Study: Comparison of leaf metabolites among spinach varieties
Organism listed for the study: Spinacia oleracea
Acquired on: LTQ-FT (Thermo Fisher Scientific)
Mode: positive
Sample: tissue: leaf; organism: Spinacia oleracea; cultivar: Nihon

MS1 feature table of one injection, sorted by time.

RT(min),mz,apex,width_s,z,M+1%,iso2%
21.45,958.675,1.8e5,9,1,18,-
21.45,958.425,1.4e5,9,2,103,-
21.45,959.176,8.8e4,9,-,-,-
21.45,593.244,6.8e4,9,-,-,-
21.45,958.175,6.2e4,7,-,-,-
21.52,937.166,1.4e5,8,-,-,-
21.52,936.915,1.2e5,8,2,98,-
21.52,937.667,7.1e4,8,-,-,-
21.52,936.665,5.4e4,6,-,-,-
21.55,811.418,6.9e4,146,-,-,-
21.59,949.261,4.9e5,9,1,46,17
21.59,926.414,1.2e5,9,-,-,-
21.59,926.164,1.1e5,9,2,73,-
21.67,672.250,9.2e4,9,1,36,-
21.67,637.212,7.4e4,10,1,32,-
21.70,481.316,7.5e5,10,1,39,-
21.70,445.295,3.6e5,10,1,28,-
21.70,979.272,3.3e5,8,1,52,16
21.70,463.305,2.9e5,10,1,25,-
21.70,376.038,2.8e5,76,1,18,78
21.70,961.626,1.5e5,5,1,64,-
21.70,698.287,1.3e5,8,-,-,-
21.70,681.260,8.8e4,5,-,-,-
21.70,498.342,7.7e4,7,-,-,-
21.70,380.032,6.8e4,51,-,-,-
21.70,427.284,5.5e4,7,-,-,-
21.70,266.232,5.3e4,37,-,-,-
21.76,235.181,1.2e5,13,-,-,-
21.83,949.261,9.1e5,9,1,50,15
21.83,949.211,1.2e5,9,1,50,12
21.83,771.270,6.6e4,9,1,31,-
21.83,966.287,5.1e4,7,-,-,-
21.98,1069.339,5.2e4,18,1,50,-
22.02,979.270,1.4e6,12,1,49,17
22.02,979.218,1.8e5,9,1,46,16
22.02,996.298,9.1e4,9,1,56,-
22.06,529.626,5.6e4,12,-,-,-
22.14,841.350,1.6e5,10,1,53,-
22.17,520.275,9.1e4,8,-,-,-
22.20,495.119,1.1e5,9,-,-,-
22.23,495.113,1.7e6,9,1,22,1
22.23,989.219,1.8e5,7,-,-,-
22.23,380.032,5.0e4,7,-,-,-
22.26,266.232,4.8e4,21,-,-,-
22.29,803.203,9.6e5,12,1,40,9
22.32,252.086,1.3e5,10,1,16,-
22.32,490.228,8.6e4,9,-,-,-
22.32,455.191,5.4e4,9,-,-,-
22.37,962.664,5.8e4,9,-,-,-
22.37,962.413,5.3e4,9,2,96,-
22.37,965.256,4.5e4,13,-,-,-
22.40,457.206,1.0e5,9,-,-,-
22.40,492.244,6.2e4,9,-,-,-
22.51,833.175,1.7e5,12,1,42,12
22.54,833.213,1.5e6,12,1,45,13
22.54,456.597,5.0e4,10,-,-,-
22.60,378.035,2.1e5,35,1,17,33
22.60,266.232,5.1e4,7,-,-,-
22.63,677.134,5.8e4,13,-,-,-
22.70,624.228,3.8e5,11,1,29,-
22.73,589.191,9.0e5,9,1,30,5
22.76,1281.573,1.9e5,9,1,77,-
22.76,1298.600,8.6e4,11,1,65,-
22.76,589.200,5.7e4,13,-,-,-
22.76,519.331,5.3e4,9,-,-,-
22.76,695.363,5.1e4,13,1,33,-
22.81,1149.531,1.0e5,9,1,55,-
22.81,1083.355,8.7e4,9,1,51,-
22.81,665.281,4.4e4,9,-,-,-
22.92,378.035,1.9e5,13,-,-,-
22.95,609.217,1.0e5,9,1,22,-
22.95,626.244,5.8e4,11,1,37,-
23.13,509.128,8.6e4,10,-,-,-
23.13,431.190,5.9e4,6,-,-,-
23.16,592.202,6.2e4,10,-,-,-
23.20,448.217,1.3e5,10,1,26,-
23.23,473.201,1.0e5,9,1,24,-
23.23,721.281,5.4e4,7,-,-,-
23.30,490.228,1.1e5,12,1,17,-
23.33,291.097,3.7e5,12,1,19,-
23.33,235.181,1.5e5,22,1,26,-
23.33,308.124,8.9e4,10,1,16,-
23.33,581.187,5.3e4,10,-,-,-
23.36,380.032,6.5e4,37,1,18,-
23.40,817.218,7.4e5,11,1,42,11
23.40,376.038,2.9e5,109,1,15,80
23.40,817.181,1.0e5,8,-,-,-
23.43,266.232,4.9e4,86,-,-,-
23.46,540.612,4.5e4,61,-,-,-
23.59,847.228,1.7e6,10,1,46,13
23.59,847.189,2.3e5,10,1,41,9
23.59,866.203,9.0e4,6,-,-,-
23.59,463.604,5.1e4,10,-,-,-
23.62,378.035,1.9e5,11,-,-,-
23.65,509.129,5.4e5,9,1,16,-
23.65,817.219,3.0e5,9,1,37,-
23.65,668.365,9.6e4,9,-,-,-
23.69,693.276,6.4e4,11,-,-,-
23.74,509.092,9.9e4,11,-,-,-
23.77,788.276,6.3e4,9,1,36,-
23.77,677.281,5.0e4,11,1,48,-
23.81,592.202,9.8e4,10,1,27,-
23.81,266.232,4.6e4,23,-,-,-
23.84,380.032,6.5e4,34,-,-,-
23.87,527.076,6.0e4,22,2,60,-
23.91,696.609,5.4e4,22,2,55,-
23.97,1015.198,9.6e4,20,1,60,14
23.97,677.134,7.8e4,26,-,-,-
23.97,1034.172,7.3e4,18,2,78,-
24.00,1370.286,5.8e4,18,1,65,26
24.04,485.107,8.5e4,16,-,-,-
24.04,696.108,8.0e4,26,1,37,-
24.04,865.140,7.8e4,20,2,87,-
24.04,655.150,4.8e4,9,-,-,-
24.07,694.161,4.0e5,20,1,33,5
24.07,376.038,2.8e5,30,-,-,-
24.07,1032.225,2.4e5,20,1,54,19
24.07,715.081,7.0e4,26,1,40,-
24.07,947.344,5.2e4,30,1,58,20
24.15,847.229,1.4e5,10,1,42,-
24.27,1092.558,5.1e4,6,-,-,-
24.30,509.128,8.7e4,7,-,-,-
24.39,378.035,2.3e5,72,-,-,-
24.39,235.180,2.1e5,118,1,16,-
24.39,261.555,1.0e5,13,2,52,-
24.39,380.032,7.5e4,43,-,-,-
24.39,1062.235,5.6e4,16,1,55,-
24.39,266.232,5.5e4,33,-,-,-
24.43,523.116,5.2e5,13,-,-,-
24.43,523.122,2.0e5,13,1,16,70
24.43,523.129,7.3e4,11,-,-,-
24.46,523.107,5.8e6,13,1,30,2
24.46,1045.209,7.4e5,13,1,49,18
24.46,261.554,1.6e5,11,2,33,-
24.46,261.551,7.7e4,11,2,24,-
24.46,261.550,5.8e4,11,2,31,-
24.49,1045.152,5.2e4,13,1,43,-
24.49,261.557,4.8e4,13,2,29,-
24.52,542.081,4.6e4,13,-,-,-
24.57,679.297,4.0e5,8,1,36,-
24.73,692.364,1.2e5,7,-,-,-
24.76,540.612,5.1e4,47,3,78,-
24.91,679.297,2.6e6,9,1,34,6
24.91,698.271,8.6e4,6,2,83,-
24.91,379.639,8.6e4,6,2,26,-
24.91,339.651,7.6e4,7,2,30,-
24.91,380.032,6.8e4,16,1,25,-
24.91,266.232,4.9e4,34,-,-,-
24.94,680.287,7.8e4,8,-,-,-
24.94,339.649,7.3e4,10,2,31,-
24.94,696.324,4.6e4,9,-,-,-
25.02,692.365,4.9e4,8,1,46,-
25.12,376.039,2.2e5,11,-,-,-
25.12,523.144,8.6e4,9,1,33,-
25.12,1147.478,5.0e4,11,1,50,-
25.14,507.113,6.1e5,9,1,21,2
25.28,236.184,4.4e4,20,-,-,-
25.31,537.123,5.2e6,11,1,25,2
25.31,1073.240,9.1e5,10,1,53,19
25.31,376.038,3.3e5,132,1,15,74
25.31,268.562,1.8e5,11,2,19,-
25.31,380.032,7.0e4,49,-,-,-
25.31,268.558,6.5e4,8,2,22,-
25.31,1145.396,6.3e4,15,1,54,17
25.31,556.097,6.0e4,11,-,-,-
25.31,268.564,5.9e4,11,-,-,-
25.31,1090.268,5.1e4,10,1,44,-
25.35,268.559,4.8e4,15,2,30,-
25.35,268.566,4.7e4,10,-,-,-
25.38,266.232,4.7e4,18,-,-,-
25.44,677.281,2.1e5,9,1,39,-
25.50,400.210,6.8e4,6,-,-,-
25.58,266.232,4.6e4,25,-,-,-
25.80,407.218,1.8e5,6,-,-,-
25.86,378.035,2.0e5,20,-,-,-
25.92,765.297,1.3e5,12,1,52,-
26.13,609.144,5.5e4,10,-,-,-
26.28,976.510,1.1e5,9,-,-,-
26.31,266.232,5.5e4,45,-,-,-
26.38,1282.604,1.8e5,12,1,54,20
26.38,672.780,6.2e4,12,2,60,-
26.42,1265.577,3.5e5,12,1,73,25
26.42,679.368,8.4e4,17,-,-,-
26.42,503.336,5.1e4,17,-,-,-
26.42,1119.519,4.4e4,10,-,-,-
26.51,1089.510,8.8e4,10,-,-,-
26.51,224.186,6.1e4,17,-,-,-
26.55,1133.536,1.4e5,11,1,62,22
26.55,807.344,6.3e4,14,-,-,-
26.59,1150.562,1.6e5,11,1,63,-
26.86,825.390,1.4e5,11,1,43,-
26.86,987.442,9.7e4,11,1,44,-
26.86,1004.469,7.1e4,13,1,47,-
26.96,266.232,5.0e4,17,-,-,-
26.99,260.546,1.3e5,13,2,17,-
27.02,521.092,4.0e6,13,1,21,2
27.02,1041.178,5.3e5,13,1,48,15
27.02,260.542,5.4e4,13,-,-,-
27.06,378.035,2.4e5,72,1,13,27
27.06,260.547,1.0e5,8,2,21,-
